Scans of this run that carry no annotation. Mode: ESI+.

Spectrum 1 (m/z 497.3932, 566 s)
#mass/charge;Relative intensity %
91.0214;1
123.0135;2
123.0859;1
137.0341;1
137.1109;1
161.0692;1
163.0490;1
181.0279;2
181.0673;1
184.8689;2
195.0693;1
211.0750;1
220.1342;1
221.0950;1
235.1127;1
237.0942;1
238.0991;1
251.1075;1
253.0262;3
253.1244;1
275.1466;1
281.1271;1
309.0926;3
309.1605;1
310.0966;1
311.1271;1
355.1797;1
365.1582;2
366.1639;2
437.2305;1
494.3903;1
494.5606;2
495.2219;1
495.2770;2
497.3933;100

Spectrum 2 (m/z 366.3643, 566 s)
#mass/charge;Relative intensity %
81.0354;33
93.0375;45
95.0547;24
97.0705;25
100.0445;26
107.0556;42
109.0712;43
111.0478;32
111.0867;54
114.0612;100
121.0731;53
123.0136;22
129.0424;24
135.0893;25
142.1003;24
145.0730;22
147.0920;24
156.1146;22
159.0928;24
163.1243;31
184.8679;29
191.1600;35
193.0608;36
237.0927;23
277.1322;32
294.1228;22
307.1408;26
311.1675;27
324.3546;41
331.3193;44
349.3321;25
366.3639;80

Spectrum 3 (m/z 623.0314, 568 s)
#mass/charge;Relative intensity %
287.9317;4
289.9305;9
290.9158;4
331.9424;9
351.9528;6
353.9467;4
369.1973;5
393.9619;19
395.9566;5
413.9723;13
415.9653;12
455.9846;16
457.9812;5
475.9896;20
477.9841;33
478.9855;4
540.0037;92
541.0081;11
558.0157;28
623.0312;100

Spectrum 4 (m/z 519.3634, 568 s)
#mass/charge;Relative intensity %
93.0375;1
133.0742;1
207.0448;1
209.0607;1
237.0919;1
237.1276;2
267.2722;1
280.2491;2
295.1034;3
309.0968;3
365.1571;2
407.2322;25
408.2345;4
409.2370;2
459.4094;1
475.3260;1
500.4760;3
501.4817;3
516.4073;3
516.4469;2
517.3026;2
517.3817;22
517.4496;3
519.3628;100

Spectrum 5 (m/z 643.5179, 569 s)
#mass/charge;Relative intensity %
245.2112;5
256.2483;4
262.2380;69
263.2434;15
280.2505;26
281.2546;8
334.3004;5
500.4796;89
501.4832;43
502.4900;7
518.4908;100
519.4926;36
520.4999;14
640.4463;17
640.9483;11
641.4501;8

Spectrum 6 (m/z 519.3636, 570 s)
#mass/charge;Relative intensity %
237.1282;9
407.2331;20
408.2369;5
500.4806;5
517.3828;100
517.4553;5
519.3649;93

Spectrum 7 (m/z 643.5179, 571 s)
#mass/charge;Relative intensity %
119.0575;4
245.2103;6
256.2507;5
262.2386;71
263.2401;14
264.2514;5
280.2500;29
281.2557;5
334.3006;5
355.2146;4
500.4793;100
501.4839;39
502.4899;10
518.4899;93
519.4942;40
520.5050;11
640.4442;10
640.9453;9
641.4470;11

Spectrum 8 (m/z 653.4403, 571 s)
#mass/charge;Relative intensity %
276.2520;3
293.1730;3
337.1678;50
338.1706;13
339.1741;5
397.1913;73
398.1932;18
399.1967;5
514.4951;6
532.5076;4
593.4197;17
594.4216;4
650.5400;4
653.4393;100

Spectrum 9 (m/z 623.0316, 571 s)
#mass/charge;Relative intensity %
289.9380;4
290.9143;4
311.9375;3
331.9409;4
351.9551;5
369.1944;7
393.9608;19
413.9685;8
415.9678;12
455.9825;16
457.9789;6
475.9886;14
477.9851;34
478.9836;3
540.0027;71
541.0090;9
558.0137;26
621.4315;4
623.0323;100

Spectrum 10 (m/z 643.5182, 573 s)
#mass/charge;Relative intensity %
133.0735;4
262.2381;63
263.2404;12
264.2507;5
280.2503;20
281.2527;7
334.3032;4
337.1687;4
339.1822;5
500.4794;100
501.4849;38
502.4898;10
518.4907;92
519.4940;37
520.5020;11
640.4495;9
641.4308;8

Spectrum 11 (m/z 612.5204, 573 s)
#mass/charge;Relative intensity %
84.9937;18
95.0537;3
97.0692;2
123.0873;4
144.0742;2
177.1418;6
184.8676;3
195.1552;9
235.1092;2
239.2197;4
257.2296;4
295.1397;2
296.3170;3
297.1921;20
298.2001;2
299.2994;3
310.3009;3
355.1804;5
356.2761;2
357.1954;7
358.1956;3
359.2171;3
385.2286;3
390.1771;5
502.3106;19
503.3123;7
557.4526;2
609.2894;2
609.3383;6
609.4161;9
609.5057;4
609.6757;4
610.3331;3
610.4163;7
610.4996;5
612.5186;100

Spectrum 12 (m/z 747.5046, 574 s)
#mass/charge;Relative intensity %
184.0520;100
185.0552;6
491.2587;7
497.3053;15
498.3076;4
747.5042;85

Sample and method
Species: Sarcophyton glaucum
Instrument: maXis
Strain: S. glaucum clade F
Latitude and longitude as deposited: 7.54 N, 134.47 E
Method: C18 reverse phase, ESI positive, maXis
Setting: West Channel
Material: soft coral crude extract
Extract: dichloromethane-methanol (1:1)
Study: Sarcophyton coral samples from Palau
Repository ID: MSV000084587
